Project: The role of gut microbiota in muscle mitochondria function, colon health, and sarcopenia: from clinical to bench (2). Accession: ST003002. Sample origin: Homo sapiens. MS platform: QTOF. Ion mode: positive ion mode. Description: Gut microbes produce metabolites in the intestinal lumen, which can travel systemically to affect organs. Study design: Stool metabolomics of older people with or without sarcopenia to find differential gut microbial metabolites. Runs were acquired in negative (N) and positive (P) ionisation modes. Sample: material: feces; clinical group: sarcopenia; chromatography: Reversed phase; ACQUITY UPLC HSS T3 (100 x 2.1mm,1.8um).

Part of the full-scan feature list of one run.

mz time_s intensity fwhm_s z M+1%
681.385 525 2.7e3 2 1 32
352.188 525 3.2e4 3 1 14
309.242 526 2.7e3 3 1 20
349.235 527 5.9e3 3 1 18
496.340 527 3.5e3 4 1 21
433.256 528 5.9e3 7 1 22
421.292 529 2.1e3 3 1 25
340.192 531 1.8e5 4 1 13
679.374 531 6.9e4 3 1 33
701.355 531 1.8e4 3 1 34
910.461 531 2.8e3 3 1 44
932.443 531 2.0e3 3 1 71
362.173 531 3.3e4 3 1 15
571.280 531 2.0e4 3 1 24
593.262 531 4.8e3 3 1 30
312.159 536 4.6e3 9 - -
415.245 538 2.8e3 4 1 24
301.252 538 4.7e3 4 1 22
480.308 539 2.8e3 4 1 24
597.297 540 1.1e5 3 1 28
619.278 540 1.4e4 4 1 27
583.279 541 2.7e3 3 1 36
623.311 542 2.3e3 3 1 33
438.297 542 2.0e3 4 1 21
379.284 542 6.2e3 3 1 19
419.277 543 3.4e4 3 1 15
601.254 543 5.2e3 3 1 26
236.201 543 1.5e4 3 1 14
577.399 544 2.5e3 2 1 34
342.207 545 2.2e5 4 1 16
683.406 545 1.0e5 3 1 35
364.189 545 4.4e4 3 1 16
705.387 545 2.4e4 3 1 32
938.492 546 2.0e3 3 1 45
934.460 546 6.3e3 3 1 46
912.477 546 2.4e3 3 1 51
486.191 547 6.8e3 3 1 26
571.281 547 1.1e5 3 1 26
593.262 547 2.8e4 4 1 24
227.126 550 3.9e3 17 - -
354.206 550 2.2e3 3 1 21
419.277 551 5.3e3 3 1 18
286.144 552 3.0e3 15 - -
312.159 552 2.7e3 14 - -
597.296 553 1.6e4 7 1 29
443.351 555 2.5e3 6 1 33
619.277 556 1.1e4 3 1 29
501.355 556 6.7e3 4 1 25
356.222 557 5.9e3 3 1 20
595.277 557 3.3e3 3 1 30
573.296 558 3.3e4 2 1 25
417.261 559 1.8e4 5 1 17
317.248 559 7.3e3 5 1 19
395.279 559 3.4e3 4 1 20
510.355 561 2.4e3 5 1 26
623.311 562 1.1e4 4 1 29
645.292 563 2.5e3 5 1 34
687.438 565 2.0e5 3 1 39
135.044 565 2.7e3 4 - -
382.178 565 2.2e3 4 1 22
344.223 565 3.4e5 5 1 17
366.205 565 1.1e5 3 1 14
709.418 565 3.1e4 3 1 34
619.277 567 3.5e3 3 1 36
597.295 567 9.7e3 3 1 29
375.250 567 4.6e3 3 1 19
356.222 569 1.0e4 3 1 16
623.311 571 9.7e3 4 1 31
645.292 572 2.6e3 4 - -
499.425 574 2.6e3 2 1 32
250.217 575 8.2e4 3 1 10
597.296 575 6.2e4 4 1 26
272.198 575 8.8e3 3 1 13
619.278 576 1.3e4 4 1 30
391.245 578 6.3e3 3 1 17
411.362 578 2.0e3 7 1 30
252.232 579 1.0e4 3 1 14
368.222 579 3.1e3 3 1 21
227.126 580 4.4e3 16 - -
185.115 581 2.5e3 16 - -
429.318 583 5.4e3 2 1 21
645.292 583 2.3e3 6 1 35
415.260 584 2.2e3 2 1 26
399.287 585 2.6e4 2 1 18
359.294 585 6.3e3 3 1 24
515.319 585 2.6e3 3 1 23
621.293 586 1.3e4 2 1 24
599.311 588 3.6e4 2 1 26
597.296 588 1.6e4 3 1 28
619.277 588 9.8e3 4 1 31
283.263 591 5.3e3 4 1 19
384.287 591 3.0e3 3 1 23
419.277 592 6.2e3 5 1 23
344.294 592 4.8e3 4 1 21
645.293 592 4.7e3 3 1 32
414.321 592 2.0e3 4 1 35
311.258 595 4.5e3 4 1 21
457.292 595 3.8e3 3 1 27
501.354 595 2.5e3 3 1 29
351.250 595 2.1e3 4 1 22
623.311 597 1.9e4 3 1 27
619.277 597 6.8e3 6 1 32
597.296 598 1.2e4 3 1 28
227.126 599 4.0e3 8 1 12
185.115 599 2.2e3 11 - -
370.239 603 1.3e5 3 1 16
739.467 603 9.4e3 2 1 38
761.448 603 2.8e3 3 1 53
392.220 603 2.9e4 3 1 19
319.263 605 4.3e3 3 1 22
359.255 605 2.7e3 3 1 20
321.240 605 2.0e3 4 1 26
337.274 606 3.6e3 3 1 18
406.235 607 9.0e3 3 1 17
384.254 607 4.3e4 3 1 15
623.311 607 7.9e3 3 1 31
382.238 607 4.8e3 3 1 23
645.292 607 3.1e3 3 1 35
512.415 607 2.1e3 7 1 30
468.389 609 2.4e3 7 1 25
425.341 611 9.9e3 4 1 27
165.091 613 3.2e3 5 1 12
462.368 613 2.9e3 5 1 24
360.289 613 2.2e3 3 1 29
443.352 613 1.8e4 4 1 23
461.362 613 4.9e3 5 - -
264.233 614 1.0e5 3 1 11
501.355 614 7.1e3 5 1 24
286.215 614 4.8e3 3 1 15
527.457 614 3.3e3 3 1 37
623.311 616 1.4e4 3 1 32
645.294 617 2.7e4 2 1 29
323.295 617 4.8e3 3 1 18
363.287 617 2.6e3 3 1 22
425.341 622 2.4e3 4 1 27
452.243 623 1.8e4 3 1 19
433.331 623 1.7e4 4 1 19
372.253 623 7.8e3 3 1 19
441.261 624 3.0e3 4 1 22
627.342 625 2.9e3 2 1 38
384.253 625 4.6e3 3 1 19
406.235 626 3.0e3 3 1 23
321.279 627 1.2e4 4 1 18
474.225 627 1.1e4 3 1 22
361.271 627 7.1e3 4 1 19
550.257 629 3.8e3 3 1 41
537.249 629 3.1e3 4 1 34
266.248 637 3.0e4 3 1 11
396.253 637 4.1e3 3 1 24
614.483 637 3.0e3 9 - -
375.250 637 2.2e3 8 - -
570.457 640 4.3e3 9 1 25
526.431 642 5.8e3 8 1 23
452.243 642 2.8e3 3 1 25
278.248 643 2.7e4 3 1 14
482.405 644 5.9e3 9 - -
487.360 644 2.2e3 8 1 27
538.386 644 5.9e3 13 1 26
443.336 644 2.9e3 8 - -
438.379 645 4.5e3 8 - -
394.353 646 2.4e3 8 1 22
422.269 646 1.3e4 3 1 23
301.253 647 9.7e3 7 1 16
417.300 648 3.8e3 3 1 28
401.267 650 4.5e4 3 1 15
412.285 653 2.5e3 3 1 24
600.417 653 8.4e3 3 1 32
398.270 655 8.8e4 3 1 17
795.529 655 4.2e3 2 1 45
420.250 655 7.6e3 4 1 21
461.362 659 2.1e3 4 1 30
268.264 660 1.3e4 3 1 15
282.279 662 8.2e3 3 1 15
600.416 662 4.5e3 3 1 34
405.297 664 2.0e3 5 1 22
303.268 666 2.1e3 8 1 32
403.282 669 1.5e4 4 1 18
496.420 672 2.3e3 10 1 27
461.362 673 2.2e3 3 1 42
277.253 673 2.5e3 7 - -
330.279 674 4.8e3 3 1 19
536.277 674 3.7e3 3 1 52
292.264 675 2.6e4 3 1 15
377.266 677 4.4e3 3 1 14
304.263 678 2.6e3 4 1 27
452.394 678 2.2e3 10 - -
469.328 680 4.1e3 6 1 29
447.347 681 8.2e3 5 1 23
344.295 686 1.2e4 3 1 19
593.275 688 2.8e3 3 1 30
308.295 692 2.6e3 3 1 19
445.368 693 1.2e4 4 1 24
427.358 693 6.2e4 4 1 22
485.360 693 3.7e4 3 1 19
806.397 693 2.4e3 5 1 35
332.295 694 5.0e3 4 1 22
294.279 700 1.1e4 3 1 16
445.367 701 3.8e3 7 - -
334.311 702 2.2e4 4 1 16
485.360 702 6.8e3 4 1 24
344.295 705 7.6e3 3 1 22
459.347 707 6.9e3 4 1 31
306.279 707 1.4e4 4 1 15
328.261 707 2.9e3 4 1 21
332.295 718 2.0e3 8 1 19
227.126 724 3.4e3 4 1 12
104.107 725 6.8e3 3 1 7
268.999 726 2.5e4 2 1 5
104.993 726 1.4e4 3 - -
186.995 726 7.3e3 2 - -
433.005 726 6.4e3 2 - -
351.001 726 5.6e3 2 - -
515.007 726 4.1e3 2 - -
597.010 726 2.2e3 2 - -
284.972 726 5.8e3 2 - -
262.981 727 4.4e3 2 - -
344.984 727 2.9e3 2 - -
322.990 728 3.5e3 2 - -
124.024 728 3.5e3 3 - -
420.969 728 2.6e3 3 - -
240.987 728 5.4e3 2 1 15
180.978 728 5.2e3 16 - -
338.968 729 9.9e3 9 1 7
496.956 729 4.0e3 6 - -
414.954 730 1.9e4 3 1 8
140.002 730 1.2e4 7 1 3
297.991 730 2.6e3 4 - -
256.965 730 6.4e4 4 1 4
98.976 730 4.3e4 8 1 2
572.942 730 7.0e3 3 1 10
157.018 730 3.4e3 11 - -
274.937 730 3.0e3 5 - -
157.974 731 3.8e3 8 - -
262.981 737 2.5e3 11 - -
185.115 740 3.3e3 20 - -
256.964 749 2.4e3 10 - -
177.948 769 2.0e3 23 - -
105.954 777 2.8e3 42 - -
103.956 781 6.5e3 43 - -
